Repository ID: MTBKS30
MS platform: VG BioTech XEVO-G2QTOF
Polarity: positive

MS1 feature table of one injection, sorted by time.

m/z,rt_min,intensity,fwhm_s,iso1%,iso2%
127.038,2.27,1.2e3,4,-,-
512.218,2.27,1.1e3,2,40,-
512.211,2.28,1.4e3,2,32,-
474.105,2.28,7.7e2,1,-,-
324.227,2.28,6.7e2,2,-,-
361.140,2.28,1.8e3,4,-,-
209.092,2.28,1.0e3,1,-,-
530.189,2.28,6.7e2,2,-,-
138.091,2.28,6.1e2,2,-,-
150.091,2.29,1.2e3,3,-,-
135.067,2.29,1.2e3,3,-,-
181.087,2.29,1.2e3,1,-,-
542.224,2.30,1.8e3,2,25,-
167.089,2.30,1.1e3,3,-,-
474.109,2.30,7.9e2,2,-,-
158.070,2.30,1.0e3,3,17,-
182.117,2.30,7.3e2,1,-,-
341.125,2.31,8.2e2,4,-,-
304.139,2.31,9.4e2,3,20,-
359.141,2.31,6.5e2,1,-,-
359.133,2.31,6.3e2,1,-,-
283.165,2.31,5.9e2,2,-,-
181.085,2.32,1.9e3,4,-,-
412.044,2.32,7.9e2,2,-,-
422.202,2.32,1.4e3,4,-,-
221.080,2.32,6.0e2,1,-,-
188.037,2.33,7.8e2,3,-,-
357.133,2.33,6.1e2,2,-,-
256.156,2.34,9.1e2,2,27,-
394.169,2.34,7.8e2,4,-,-
199.087,2.34,7.1e2,1,-,-
416.103,2.34,6.5e2,2,-,-
210.112,2.34,1.8e3,3,-,-
183.065,2.34,9.6e2,5,-,-
356.153,2.35,7.6e2,2,-,-
337.138,2.35,6.0e2,1,-,-
221.092,2.36,6.6e2,1,-,-
182.081,2.36,1.6e3,3,-,-
221.092,2.37,5.9e2,1,-,-
250.192,2.37,7.6e2,5,23,-
227.103,2.38,1.2e3,3,-,-
158.117,2.38,8.4e2,3,-,-
384.115,2.39,1.0e3,3,-,-
320.170,2.39,6.3e2,2,-,-
169.049,2.39,1.5e3,3,-,-
113.059,2.39,8.2e2,2,-,-
402.213,2.40,1.4e3,4,-,-
532.206,2.41,2.1e3,2,19,11
177.055,2.41,7.4e2,1,-,-
221.121,2.41,6.7e2,1,-,-
306.153,2.41,5.8e2,1,-,-
155.034,2.41,1.6e3,4,-,-
658.155,2.41,7.5e2,1,-,-
250.193,2.42,7.5e2,2,-,-
137.023,2.42,9.5e2,3,-,-
256.155,2.42,8.7e2,2,-,-
370.005,2.43,6.0e2,1,-,-
692.162,2.43,8.6e2,1,38,-
138.056,2.43,6.5e2,3,-,-
164.071,2.44,8.5e2,2,-,-
317.100,2.44,6.1e2,2,-,-
337.139,2.44,1.6e3,3,-,-
177.054,2.44,7.9e2,4,17,-
692.181,2.45,6.2e2,1,-,-
674.149,2.45,1.2e3,1,48,-
605.238,2.45,7.1e2,2,32,-
517.140,2.45,6.8e2,1,-,-
274.102,2.45,7.6e2,3,-,-
674.156,2.46,1.3e3,3,-,-
283.166,2.46,1.2e3,2,-,-
364.139,2.46,6.0e2,2,-,-
164.068,2.46,7.2e2,0,-,-
692.154,2.46,9.9e2,1,-,-
605.229,2.46,9.4e2,2,31,-
692.164,2.47,1.2e3,2,-,-
355.101,2.47,7.5e2,2,-,-
364.135,2.47,6.1e2,2,-,-
659.158,2.47,1.5e3,1,-,-
662.176,2.47,8.7e2,4,27,-
674.149,2.48,1.4e3,5,-,-
365.123,2.48,8.1e2,2,-,-
676.170,2.48,7.4e2,2,-,-
372.225,2.48,6.8e2,2,-,-
355.104,2.48,9.0e2,2,-,-
182.079,2.48,6.7e2,1,-,-
517.135,2.49,1.1e3,3,-,-
515.122,2.49,7.5e2,1,-,-
692.153,2.49,1.1e3,1,26,-
659.158,2.49,1.4e3,3,-,-
158.002,2.49,5.9e2,2,-,-
676.158,2.50,6.1e2,2,-,-
397.200,2.50,1.1e3,1,19,-
515.119,2.51,7.6e2,2,-,-
674.166,2.51,7.0e2,1,-,-
692.167,2.51,8.0e2,1,32,-
659.154,2.52,1.0e3,3,-,-
158.961,2.52,1.4e3,21,-,-
295.105,2.52,7.0e2,1,-,-
158.117,2.52,8.0e2,4,-,-
397.196,2.52,1.4e3,2,-,-
449.144,2.52,7.8e2,4,-,-
477.222,2.53,6.1e2,2,-,-
232.155,2.53,1.5e3,2,23,-
402.208,2.53,7.3e2,2,-,-
207.047,2.54,1.8e3,3,-,-
240.160,2.54,1.2e3,3,-,-
397.195,2.54,6.3e2,0,-,-
402.213,2.55,7.7e2,1,-,-
547.192,2.56,7.8e2,1,33,-
295.105,2.56,6.5e2,2,-,-
181.106,2.56,6.0e2,1,-,-
199.059,2.57,7.0e2,2,-,-
281.099,2.57,1.3e3,3,-,-
659.165,2.57,6.3e2,2,-,-
204.032,2.57,1.0e3,3,-,-
181.103,2.57,7.2e2,1,-,-
418.243,2.57,2.0e3,2,20,-
207.047,2.58,1.0e3,1,-,-
342.211,2.58,1.3e3,3,-,-
235.143,2.58,1.2e3,3,-,-
335.112,2.58,1.0e3,2,-,-
281.104,2.58,1.0e3,2,-,-
135.101,2.58,7.7e2,3,-,-
517.134,2.58,9.5e2,3,-,-
517.139,2.59,6.9e2,1,-,-
709.189,2.59,1.1e3,1,42,-
130.966,2.60,6.7e2,5,-,-
660.178,2.60,1.2e3,3,-,-
660.163,2.60,1.3e3,3,-,-
709.216,2.61,9.3e2,2,-,-
355.099,2.63,1.1e3,2,-,-
658.157,2.63,1.1e3,4,-,-
137.058,2.63,6.5e2,2,-,-
691.187,2.63,1.0e3,5,37,-
710.211,2.64,6.1e2,3,-,-
710.187,2.64,7.7e2,0,-,-
499.120,2.64,6.1e2,3,-,-
517.133,2.64,1.5e3,4,-,-
182.117,2.64,2.0e3,2,16,-
515.118,2.65,1.8e3,2,-,-
490.246,2.65,6.4e2,1,-,-
660.253,2.65,1.8e3,4,-,-
224.127,2.65,1.4e3,2,-,-
705.163,2.65,6.6e2,3,52,-
691.183,2.65,8.8e2,1,-,-
137.059,2.66,9.6e2,3,-,-
661.258,2.66,6.5e2,3,-,-
710.200,2.66,1.2e3,2,-,-
490.255,2.66,1.1e3,4,-,-
707.179,2.66,8.9e2,4,-,-
179.034,2.67,1.3e3,4,-,-
488.238,2.67,6.4e2,1,29,-
267.160,2.68,8.1e2,2,-,-
710.212,2.68,6.7e2,1,-,-
354.096,2.68,6.0e2,3,-,-
248.128,2.68,7.1e2,3,-,-
165.043,2.69,1.0e3,3,-,-
709.212,2.69,9.4e2,2,-,-
145.028,2.69,8.5e2,3,-,-
660.248,2.69,1.6e3,3,38,21
1117.216,2.69,7.6e2,2,-,-
390.173,2.69,6.7e2,1,-,-
181.049,2.70,1.6e3,4,16,-
393.058,2.70,1.5e3,2,21,-
1116.197,2.70,7.2e2,1,-,-
288.016,2.70,6.6e2,2,-,-
353.086,2.70,1.4e3,4,-,-
660.183,2.70,7.0e2,1,-,-
707.185,2.71,6.0e2,3,-,-
449.203,2.71,8.7e2,1,-,-
393.059,2.71,1.2e3,2,-,-
325.092,2.72,1.2e3,4,-,-
328.121,2.72,1.1e3,3,24,-
289.112,2.72,8.2e2,3,-,-
449.197,2.73,1.0e3,2,-,-
347.135,2.74,7.3e2,2,33,-
132.044,2.74,2.0e3,3,-,-
707.176,2.75,9.5e2,1,-,-
339.155,2.75,6.0e2,2,-,-
707.182,2.75,1.1e3,3,38,-
692.190,2.75,9.1e2,2,-,-
145.049,2.75,1.1e3,3,-,-
659.150,2.75,6.0e2,1,-,-
517.134,2.76,1.4e3,3,32,-
324.109,2.76,6.6e2,1,-,-
515.119,2.76,8.4e2,4,-,-
662.178,2.76,6.3e2,2,-,-
127.038,2.76,8.8e2,3,-,-
196.096,2.76,1.7e3,2,-,-
692.166,2.76,7.6e2,1,-,-
273.059,2.77,6.3e2,3,-,-
658.155,2.78,1.9e3,6,39,-
674.147,2.78,6.9e2,3,-,-
692.167,2.78,5.8e2,1,-,-
913.302,2.78,8.2e2,1,43,-
516.195,2.78,5.9e2,2,-,-
444.256,2.79,6.6e2,1,-,-
121.064,2.79,6.4e2,2,-,-
159.091,2.79,1.1e3,3,-,-
146.059,2.80,1.9e3,3,-,-
407.130,2.80,8.1e2,2,-,-
444.268,2.80,6.2e2,1,-,-
911.270,2.81,7.6e2,2,49,-
914.283,2.81,9.8e2,2,34,-
861.299,2.81,6.3e2,1,-,-
692.179,2.82,7.6e2,2,-,-
281.098,2.82,7.5e2,3,-,-
860.314,2.82,6.6e2,1,-,-
105.069,2.82,1.0e3,3,-,-
914.294,2.82,9.4e2,1,-,-
413.143,2.82,9.0e2,3,20,-
458.236,2.83,9.9e2,3,-,-
302.124,2.84,7.7e2,2,-,-
295.058,2.84,7.3e2,1,-,-
179.033,2.84,1.7e3,2,-,-
860.294,2.84,1.3e3,2,47,-
341.085,2.84,6.5e2,2,-,-
517.135,2.84,9.2e2,4,-,-
355.101,2.85,7.0e2,5,-,-
693.192,2.85,6.1e2,2,-,-
487.121,2.85,6.0e2,1,-,-
707.188,2.85,1.5e3,2,-,-
707.177,2.85,1.5e3,3,-,-
860.304,2.85,1.1e3,2,-,-
302.121,2.85,6.3e2,1,-,-
692.191,2.86,1.7e3,1,43,-
390.668,2.86,1.2e3,4,13,-
860.283,2.86,7.2e2,1,-,-
515.119,2.86,1.7e3,6,-,-
773.205,2.86,8.9e2,0,-,-
515.193,2.87,6.6e2,2,-,-
514.182,2.87,1.1e3,1,-,-
774.230,2.87,7.6e2,1,-,-
418.243,2.87,1.5e3,2,-,-
705.170,2.87,8.0e2,3,-,-
660.190,2.87,5.9e2,1,-,-
692.189,2.87,1.4e3,3,-,-
517.130,2.87,9.4e2,1,-,-
512.249,2.88,5.8e2,2,-,-
708.186,2.88,8.5e2,3,-,-
512.243,2.88,7.7e2,2,-,-
389.164,2.88,1.0e3,1,45,-
390.673,2.88,8.4e2,1,-,-
550.283,2.88,7.5e2,2,-,-
515.202,2.88,7.3e2,1,-,-
693.202,2.89,9.3e2,2,-,-
705.168,2.89,6.7e2,2,-,-
447.113,2.89,1.1e3,4,28,-
389.159,2.89,9.8e2,3,-,-
692.169,2.89,6.5e2,1,-,-
181.085,2.90,1.8e3,3,-,-
295.058,2.90,7.0e2,3,-,-
707.181,2.90,1.8e3,3,-,-
266.157,2.90,1.1e3,3,-,-
295.062,2.90,8.0e2,2,-,-
205.093,2.90,7.0e2,1,-,-
217.158,2.91,1.0e3,3,-,-
177.054,2.91,7.3e2,3,-,-
775.216,2.91,1.3e3,1,-,-
364.140,2.91,1.0e3,2,-,-
189.162,2.91,6.7e2,2,-,-
658.151,2.91,9.6e2,2,-,-
346.128,2.91,8.6e2,2,-,-
320.152,2.92,9.0e2,3,-,-
636.308,2.92,8.8e2,2,26,-
611.161,2.93,7.1e2,2,-,-
465.104,2.93,1.9e3,3,-,-
137.059,2.93,1.4e3,3,-,-
776.221,2.94,8.0e2,2,-,-
636.315,2.94,9.9e2,3,47,-
515.197,2.94,1.3e3,3,22,-
710.195,2.95,7.5e2,2,-,-
205.123,2.95,9.7e2,4,-,-
389.156,2.95,6.1e2,1,-,-
692.185,2.95,7.4e2,3,-,-
515.207,2.96,5.9e2,1,-,-
515.190,2.96,7.4e2,1,29,-
707.178,2.97,7.3e2,1,58,-
389.159,2.97,6.6e2,3,-,-
514.188,2.97,1.9e3,1,-,-
319.147,2.99,7.5e2,1,-,-
158.960,2.99,1.3e3,3,-,-
517.134,3.00,8.7e2,5,-,-
165.090,3.00,6.5e2,3,-,-
544.202,3.00,1.8e3,3,-,-
225.145,3.00,7.3e2,1,-,-
387.201,3.01,8.6e2,2,-,-
493.215,3.01,7.5e2,1,-,-
225.148,3.02,8.8e2,2,-,-
130.159,3.03,7.8e2,3,-,-
265.155,3.03,7.3e2,2,-,-
493.221,3.03,9.9e2,2,-,-
318.155,3.04,1.0e3,2,-,-
339.106,3.04,7.3e2,2,-,-
493.212,3.04,7.0e2,1,-,-
612.164,3.05,1.0e3,2,31,-
144.080,3.05,7.7e2,2,-,-
595.167,3.05,1.3e3,3,35,9
443.227,3.05,8.4e2,3,-,-
148.047,3.05,6.6e2,3,-,-
165.054,3.05,8.9e2,2,-,-
209.154,3.06,1.1e3,5,-,-
357.109,3.06,7.1e2,1,-,-
611.151,3.07,1.1e3,1,-,-
353.197,3.07,1.2e3,2,26,-
165.045,3.07,8.3e2,1,-,-
400.160,3.08,9.8e2,2,30,-
191.142,3.08,1.4e3,3,-,-
499.197,3.08,8.5e2,3,23,-
658.153,3.08,5.9e2,2,-,-
560.109,3.08,7.5e2,2,35,-
173.132,3.08,1.1e3,3,-,-
176.151,3.08,8.3e2,2,-,-
398.204,3.09,7.5e2,2,-,-
145.027,3.09,6.4e2,2,-,-
179.033,3.09,6.4e2,3,-,-
181.049,3.10,1.0e3,3,-,-
709.196,3.12,1.2e3,3,-,-
472.240,3.12,1.1e3,0,-,-
361.093,3.12,1.0e3,3,-,-
709.204,3.12,7.8e2,3,-,-
488.245,3.12,9.5e2,4,-,-
310.212,3.12,6.8e2,4,-,-
356.100,3.13,1.4e3,2,-,-
488.239,3.13,1.1e3,3,38,-
165.051,3.13,6.4e2,2,-,-
473.246,3.15,1.1e3,2,-,-
612.180,3.15,6.8e2,1,-,-
595.168,3.16,1.7e3,3,27,-
310.208,3.16,6.1e2,1,-,-
211.097,3.16,6.4e2,1,-,-
655.260,3.18,8.6e2,2,-,-
209.153,3.18,8.3e2,3,23,-
181.084,3.19,7.6e2,2,-,-
654.275,3.19,1.3e3,1,29,-
227.164,3.20,9.7e2,2,-,-
787.250,3.20,7.0e2,1,-,-
470.226,3.21,9.8e2,2,-,-
787.229,3.21,1.8e3,2,43,14
179.060,3.21,8.7e2,1,-,-
759.234,3.21,6.5e2,1,-,-
209.117,3.21,1.3e3,6,-,-
640.280,3.22,1.6e3,3,-,-
145.028,3.22,1.2e3,3,-,-
407.072,3.22,1.3e3,2,-,-
440.149,3.22,8.5e2,1,-,-
368.111,3.22,8.3e2,3,-,-
179.056,3.22,7.2e2,1,-,-
443.231,3.23,6.9e2,0,-,-
642.290,3.23,1.4e3,1,-,-
370.121,3.23,7.4e2,2,-,-
301.131,3.23,1.2e3,3,-,-
222.076,3.24,6.8e2,2,-,-
450.215,3.24,6.1e2,1,-,-
626.280,3.24,6.2e2,1,-,-
606.274,3.25,1.4e3,3,37,-
626.287,3.25,1.1e3,1,-,-
449.216,3.25,9.2e2,1,-,-
457.080,3.25,7.5e2,2,-,-
425.148,3.25,6.6e2,1,-,-
474.255,3.26,8.1e2,1,-,-
832.257,3.26,7.0e2,1,-,-
91.054,3.26,6.8e2,3,-,-
535.202,3.26,1.6e3,3,-,-
201.162,3.26,6.8e2,1,-,-
1033.354,3.26,6.4e2,1,-,-
223.059,3.27,8.6e2,3,-,-
697.253,3.27,1.8e3,1,29,-
127.038,3.27,1.5e3,3,-,-
1033.342,3.27,8.3e2,2,51,-
174.075,3.27,7.7e2,3,-,-
858.236,3.27,7.5e2,1,-,-
626.278,3.27,6.8e2,1,-,-
450.218,3.27,6.2e2,0,-,-
822.334,3.27,5.9e2,1,47,-
667.244,3.27,5.8e2,2,60,-
145.049,3.27,1.5e3,3,-,-
589.199,3.27,1.4e3,3,-,-
241.070,3.27,1.4e3,3,-,-
449.222,3.27,1.3e3,4,-,-
638.242,3.27,1.1e3,3,-,-
277.092,3.27,8.9e2,3,-,-
631.196,3.27,1.4e3,2,-,-
247.081,3.27,1.2e3,2,22,-
229.070,3.27,1.1e3,2,-,-
271.117,3.27,6.9e2,2,-,-
264.123,3.27,6.8e2,3,-,-
1033.863,3.27,5.9e2,0,43,-
133.049,3.27,1.5e3,3,-,-
805.311,3.27,1.2e3,2,-,-
457.154,3.27,9.4e2,1,-,-
565.214,3.27,8.3e2,2,-,-
85.028,3.27,8.0e2,4,-,-
97.028,3.28,1.9e3,3,-,-
832.271,3.28,1.1e3,3,81,-
443.116,3.28,1.0e3,3,-,-
205.086,3.28,8.9e2,2,-,-
253.108,3.28,7.2e2,2,-,-
163.059,3.28,1.5e3,3,-,-
858.225,3.28,1.0e3,1,53,-
